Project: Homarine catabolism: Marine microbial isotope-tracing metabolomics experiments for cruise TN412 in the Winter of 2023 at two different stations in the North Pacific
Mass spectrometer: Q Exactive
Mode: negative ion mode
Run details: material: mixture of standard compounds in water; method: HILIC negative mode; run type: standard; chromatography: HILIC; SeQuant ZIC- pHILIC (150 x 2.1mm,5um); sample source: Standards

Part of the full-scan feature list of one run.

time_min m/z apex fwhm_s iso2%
6.66 216.124 4.0e4 6 -
6.67 115.003 4.6e4 18 -
6.67 221.155 3.8e4 15 -
6.69 61.004 6.7e4 17 -
6.69 146.024 4.3e4 14 -
6.70 61.036 7.0e4 12 -
6.70 101.042 3.7e4 6 -
6.70 215.010 3.4e4 10 -
6.72 81.045 2.0e5 6 -
6.72 136.051 1.9e5 6 -
6.72 105.045 1.7e5 7 -
6.72 120.056 1.7e5 6 -
6.72 123.055 1.5e5 6 -
6.72 134.035 1.5e5 6 -
6.72 121.051 1.3e5 8 -
6.72 124.051 1.2e5 8 -
6.72 159.066 9.3e4 18 -
6.72 148.112 5.1e4 25 -
6.72 100.039 4.5e4 12 -
6.73 82.029 2.1e5 8 -
6.73 86.024 1.2e5 5 -
6.73 111.019 6.6e4 12 -
6.79 91.021 2.1e5 107 -
6.79 283.630 4.3e4 40 -
6.81 187.061 2.0e5 22 -
6.81 143.070 9.7e4 27 -
6.81 264.109 4.8e4 12 -
6.81 78.918 4.5e4 17 -
6.82 117.055 1.4e5 23 -
6.82 84.008 8.8e4 12 -
6.85 117.018 4.8e4 31 -
6.88 122.967 4.3e4 9 -
6.90 226.933 3.5e4 26 -
6.90 123.953 3.0e4 13 -
6.93 214.080 1.6e5 36 -
6.94 134.046 9.7e4 11 -
6.94 80.916 5.9e4 16 -
6.96 319.140 7.4e4 21 -
6.96 76.990 4.5e4 11 -
6.96 186.001 4.4e4 5 -
6.99 135.944 1.8e5 102 -
7.01 61.027 8.5e4 35 -
7.01 111.055 8.3e4 8 -
7.02 145.051 1.5e5 10 -
7.02 82.029 1.0e5 12 -
7.02 136.051 8.9e4 9 -
7.02 111.019 4.7e4 6 -
7.04 120.056 1.5e5 6 -
7.04 121.051 1.1e5 10 -
7.04 184.007 4.4e4 18 -
7.05 122.966 4.0e4 10 -
7.08 148.112 4.2e4 8 -
7.10 92.024 1.7e5 9 -
7.10 150.016 6.2e4 25 -
7.10 103.030 4.8e4 15 -
7.11 61.017 2.1e5 37 -
7.11 129.055 4.6e4 16 -
7.11 226.931 4.0e4 6 -
7.13 76.990 6.7e4 11 -
7.13 95.975 4.3e4 5 -
7.14 101.043 1.1e5 7 -
7.19 146.965 9.8e4 19 -
7.20 82.029 1.0e5 7 -
7.20 212.132 6.8e4 23 -
7.23 101.004 1.7e5 14 -
7.23 168.049 1.3e5 136 -
7.23 63.999 9.9e4 20 -
7.25 92.024 1.4e5 11 -
7.25 103.030 7.1e4 7 -
7.28 114.935 6.6e4 22 -
7.30 163.062 1.2e5 7 -
7.33 102.055 9.5e4 40 -
7.33 115.039 8.9e4 11 -
7.33 339.905 8.8e4 19 -
7.33 129.091 8.0e4 24 -
7.33 212.017 6.6e4 139 -
7.36 135.970 1.1e5 16 -
7.36 268.071 6.2e4 30 -
7.38 141.003 9.0e4 20 -
7.38 76.990 6.6e4 6 -
7.41 61.998 1.4e5 113 -
7.41 61.036 9.9e4 31 -
7.41 140.965 9.0e4 39 -
7.41 75.993 6.8e4 8 -
7.42 128.034 1.1e5 69 -
7.42 123.956 7.2e4 17 -
7.44 256.236 9.3e4 48 -
7.44 100.928 6.4e4 6 -
7.45 214.081 2.0e5 19 -
7.47 61.004 1.0e5 13 -
7.47 138.019 8.0e4 41 -
7.48 100.761 1.7e5 22 -
7.50 168.033 1.5e5 14 -
7.50 170.996 1.4e5 12 -
7.51 339.905 7.6e4 6 -
7.54 118.941 2.0e5 17 -
7.54 101.286 1.8e5 22 -
7.54 349.111 1.0e5 9 -
7.57 143.107 1.3e5 20 -
7.57 61.027 1.0e5 13 -
7.57 129.091 9.9e4 14 -
7.57 79.956 8.2e4 16 -
7.59 118.050 7.7e4 9 -
7.59 89.023 7.7e4 18 -
7.59 226.929 7.5e4 28 -
7.59 138.019 7.2e4 8 -
7.60 84.008 1.1e5 21 -
7.62 120.056 1.3e5 8 -
7.62 121.051 9.1e4 7 -
7.64 126.904 7.7e4 9 -
7.65 145.051 1.2e5 8 -
7.67 105.045 1.2e5 8 -
7.67 99.008 1.0e5 30 -
7.67 141.003 9.5e4 14 -
7.67 101.078 7.6e4 10 -
7.68 80.916 6.4e4 10 -
7.71 117.055 1.0e5 13 -
7.71 206.046 7.2e4 9 -
7.73 101.076 1.3e5 24 -
7.73 137.940 7.8e4 7 -
7.74 95.979 1.6e5 53 -
7.74 103.030 1.4e5 32 -
7.74 61.017 1.3e5 10 -
7.79 165.022 7.6e4 10 -
7.81 167.057 1.5e5 94 -
7.81 136.051 1.5e5 4 -
7.81 68.013 1.3e5 15 -
7.81 82.029 1.2e5 10 -
7.81 81.045 1.1e5 6 -
7.81 127.050 7.8e4 18 -
7.81 86.024 7.6e4 19 -
7.82 130.040 1.0e5 16 -
7.84 133.051 1.1e5 8 -
7.84 61.027 9.2e4 6 -
7.84 234.981 8.3e4 10 -
7.85 212.132 6.0e4 133 -
7.90 169.098 2.1e5 31 -
7.90 176.990 8.9e4 15 -
7.90 114.935 7.1e4 20 -
7.90 133.000 4.3e4 5 -
7.91 214.081 1.9e5 31 -
7.93 120.056 1.3e5 13 -
7.93 121.051 1.0e5 5 -
7.93 61.027 8.9e4 8 -
7.93 171.067 6.4e4 5 -
7.93 163.062 6.0e4 5 -
7.94 150.066 8.4e4 5 -
7.96 235.121 9.3e4 19 -
7.97 305.124 1.6e5 32 -
7.97 117.003 5.9e4 16 -
7.97 319.104 5.6e4 11 -
7.97 293.176 4.3e4 16 -
8.03 61.027 9.1e4 10 -
8.06 101.043 9.2e4 5 -
8.06 123.901 3.6e4 8 -
8.08 61.017 1.4e5 5 -
8.08 339.904 7.0e4 26 -
8.08 137.940 6.1e4 46 -
8.08 100.970 6.1e4 5 -
8.08 103.998 5.4e4 12 -
8.08 283.630 4.7e4 49 -
8.08 284.268 4.7e4 16 -
8.08 270.102 4.3e4 6 -
8.09 89.023 7.4e4 34 -
8.09 239.140 6.1e4 35 -
8.09 164.035 4.7e4 6 -
8.09 133.984 4.1e4 7 -
8.11 154.947 6.3e4 9 -
8.12 199.170 6.0e4 19 -
8.15 473.282 3.0e4 7 -
8.17 131.090 9.2e4 11 -
8.17 171.138 5.1e4 22 -
8.17 211.278 3.4e4 13 -
8.18 101.060 1.8e5 224 -
8.18 151.039 4.5e4 15 -
8.20 180.957 6.2e4 9 -
8.20 95.975 6.2e4 23 -
8.20 157.011 4.9e4 20 -
8.21 148.112 5.1e4 15 -
8.21 154.947 4.3e4 9 -
8.23 93.018 4.4e4 17 -
8.24 135.970 5.9e4 15 -
8.26 112.998 1.0e5 7 -
8.26 283.638 5.0e4 330 -
8.26 146.965 4.5e4 8 -
8.27 115.003 4.9e4 20 -
8.29 120.056 2.0e5 13 -
8.29 121.051 1.8e5 19 -
8.29 210.059 1.8e5 24 -
8.29 171.067 1.5e5 6 -
8.29 159.067 1.0e5 25 -
8.29 90.009 9.3e4 6 -
8.29 129.055 5.2e4 15 -
8.31 145.051 1.7e5 12 -
8.31 130.040 1.6e5 5 -
8.31 131.035 1.5e5 9 -
8.31 118.040 1.2e5 12 -
8.31 157.051 1.0e5 6 -
8.31 186.078 6.7e4 9 -
8.32 68.013 1.9e5 7 -
8.32 81.045 1.1e5 6 -
8.32 133.051 1.0e5 25 -
8.32 122.035 9.9e4 8 -
8.32 95.024 9.5e4 23 -
8.32 107.024 9.0e4 9 -
8.32 123.055 8.9e4 11 -
8.32 110.035 8.2e4 8 -
8.32 383.096 7.5e4 9 -
8.32 138.066 7.2e4 5 -
8.34 79.956 6.9e4 20 -
8.35 175.062 9.3e4 10 -
8.35 137.035 5.0e4 8 -
8.37 147.048 5.1e4 15 -
8.38 61.017 1.2e5 7 -
8.38 61.036 8.5e4 39 -
8.38 61.027 7.3e4 20 -
8.38 478.161 4.9e4 6 -
8.40 141.001 1.3e5 56 -
8.40 229.998 8.2e4 10 -
8.40 440.089 7.7e4 9 -
8.40 86.032 7.2e4 11 -
8.40 96.959 4.8e4 10 -
8.41 289.056 7.7e4 18 -
8.41 212.876 4.9e4 27 -
8.43 61.001 1.6e5 5 -
8.43 168.015 7.8e4 15 -
8.43 150.016 6.1e4 16 -
8.44 423.091 8.3e4 8 -
8.44 135.970 6.0e4 39 -
8.46 307.054 1.1e5 18 -
8.47 284.268 4.2e4 14 -
8.49 90.009 6.5e4 18 -
8.49 113.023 5.0e4 7 -
8.50 103.058 6.9e4 10 -
8.50 99.019 6.1e4 8 -
8.50 171.138 4.7e4 6 -
8.52 82.029 1.8e5 5 -
8.52 110.035 1.0e5 11 -
8.52 61.027 8.0e4 28 -
8.52 256.236 5.3e4 5 -
8.52 206.046 4.2e4 9 -
8.52 151.039 3.9e4 11 -
8.56 214.080 1.7e5 41 -
8.56 130.040 1.5e5 5 -
8.56 134.035 1.1e5 9 -
8.56 157.051 1.1e5 15 -
8.56 171.067 1.1e5 7 -
8.56 121.040 6.4e4 6 -
8.56 172.062 5.3e4 9 -
8.56 146.024 5.0e4 12 -
8.58 145.051 2.0e5 11 -
8.58 136.051 1.9e5 5 -
8.58 123.055 1.6e5 6 -
8.58 105.045 1.4e5 8 -
8.58 148.051 1.3e5 9 -
8.58 81.045 1.3e5 8 -
8.58 163.062 1.3e5 22 -
8.58 150.066 1.2e5 25 -
8.58 289.093 1.2e5 22 -
8.58 65.997 1.2e5 9 -
8.58 124.051 1.1e5 5 -
8.58 147.067 1.0e5 9 -
8.58 100.985 9.3e4 15 -
8.58 162.067 8.8e4 16 -
8.58 175.062 7.7e4 9 -
8.58 146.072 7.5e4 14 -
8.58 108.056 7.4e4 7 -
8.58 186.078 7.4e4 9 -
8.58 93.008 7.0e4 21 -
8.58 189.078 6.2e4 14 -
8.58 187.062 5.1e4 8 -
8.58 137.035 3.2e4 9 -
8.59 136.040 1.4e5 11 -
8.61 86.024 9.3e4 18 -
8.62 177.078 5.5e4 7 -
8.62 148.112 5.1e4 99 -
8.62 188.093 2.7e4 6 -
8.64 215.009 3.3e4 18 -
8.64 191.975 2.6e4 6 -
8.67 256.236 5.8e4 70 -
8.69 116.034 9.3e4 25 -
8.69 133.032 3.3e4 12 -
8.70 94.992 3.4e4 9 -
8.72 122.967 3.5e4 5 -
8.72 99.044 2.6e4 12 -
8.72 208.007 2.6e4 7 -
8.73 98.024 1.2e5 32 -
8.73 186.025 4.7e4 14 -
8.73 79.956 3.9e4 16 -
8.73 212.876 3.6e4 13 -
8.75 61.017 1.6e5 5 -
8.75 180.958 7.5e4 35 -
8.76 84.044 5.0e4 17 -
8.76 235.121 4.9e4 26 -
8.76 114.935 4.5e4 34 -
8.76 211.278 3.3e4 14 -
8.76 112.984 2.8e4 9 -
8.78 74.024 9.3e4 22 -
8.78 192.972 4.4e4 10 -
8.78 77.968 3.5e4 12 -
8.78 473.283 2.6e4 9 -
8.81 172.976 7.7e4 26 -
8.81 284.268 4.5e4 19 -
8.84 90.970 1.4e5 53 -
8.86 239.140 5.0e4 6 -
8.86 238.949 3.6e4 6 -
8.86 116.933 3.3e4 7 -
8.86 97.065 3.0e4 6 -
8.88 268.071 1.0e5 34 -
8.88 264.109 8.0e4 13 -
8.88 174.974 3.5e4 6 -
8.88 191.975 3.0e4 17 -
8.89 256.947 3.9e4 11 -
8.91 61.036 7.7e4 14 -
8.91 198.956 6.1e4 29 -
8.91 115.003 3.6e4 35 -
8.91 206.046 3.4e4 14 -
8.92 110.035 3.9e4 5 -
8.94 150.066 6.1e4 6 -
8.96 194.906 4.9e4 30 -
8.96 326.062 2.9e4 11 -
8.97 172.957 1.4e5 35 -
8.97 293.176 3.4e4 5 -
8.97 154.087 3.1e4 9 -
8.97 123.967 2.6e4 26 -
8.99 211.278 3.8e4 12 -
8.99 212.876 3.6e4 16 -
9.02 127.947 2.4e4 16 -
9.03 284.268 3.5e4 38 -
9.05 226.921 2.9e4 17 -
9.06 90.009 7.5e4 9 -
9.06 93.017 2.6e4 7 -
9.08 154.947 5.8e4 36 -
9.08 123.901 3.7e4 14 -
9.08 199.170 3.3e4 18 -
9.08 143.070 3.0e4 15 -
9.09 61.027 7.3e4 21 -
9.09 80.011 3.9e4 22 -
9.11 185.045 5.6e4 32 -
9.13 97.065 4.0e4 26 -
9.14 82.040 2.0e5 6 -
9.14 92.024 1.8e5 12 -
9.14 82.029 1.2e5 6 -
9.14 148.051 1.2e5 5 -
9.14 163.062 1.0e5 11 -
9.14 136.051 1.0e5 8 -
9.14 66.008 8.1e4 10 -
9.14 122.035 7.3e4 11 -
9.14 111.055 7.3e4 7 -
9.14 186.078 6.6e4 7 -
9.14 171.067 6.5e4 10 -
9.14 147.067 5.8e4 9 -
9.14 150.066 5.7e4 6 -
9.14 110.035 5.6e4 7 -
9.14 96.056 4.3e4 10 -
9.16 120.056 1.4e5 8 -
9.16 145.051 1.2e5 13 -
9.16 131.035 9.7e4 7 -
9.16 133.051 7.1e4 11 -
9.16 146.960 4.9e4 10 -
9.16 177.078 3.9e4 10 -
9.17 87.008 3.9e4 17 -
9.19 74.024 3.5e4 9 -
9.20 145.123 3.9e4 19 -
9.20 72.008 3.8e4 9 -
9.20 206.046 2.6e4 10 -
9.22 82.960 3.9e4 15 -
9.22 123.969 2.6e4 13 -
9.23 61.027 7.8e4 12 -
9.23 141.055 4.3e4 38 -
9.23 114.935 3.9e4 14 -
9.23 211.278 3.9e4 12 -
9.23 212.876 3.6e4 12 -
9.23 158.082 2.6e4 10 -
9.25 214.080 1.5e5 23 -
9.25 216.073 6.7e4 14 -
9.26 157.011 5.3e4 23 -
9.26 94.042 5.2e4 8 -
9.28 151.039 4.1e4 35 -
9.29 213.074 1.9e5 19 -
9.29 166.035 3.3e4 7 -
9.32 68.013 1.6e5 17 -
9.32 136.051 1.3e5 3 -
9.32 82.029 1.2e5 8 -
9.34 61.002 1.5e5 4 -
9.34 94.992 3.9e4 12 -
9.34 284.046 3.4e4 6 -
9.35 61.027 7.6e4 13 -
9.35 244.053 5.5e4 9 -
9.35 171.138 5.0e4 28 -
9.35 112.998 4.3e4 18 -
9.35 133.032 3.0e4 9 -
9.37 186.062 1.5e5 11 -
9.37 239.140 4.5e4 25 -
9.37 104.042 2.7e4 5 -
9.39 273.098 4.8e4 19 -
9.39 283.630 4.3e4 50 -
9.39 82.960 4.2e4 7 -
9.42 302.044 2.5e4 9 -
9.43 252.884 7.2e4 16 -
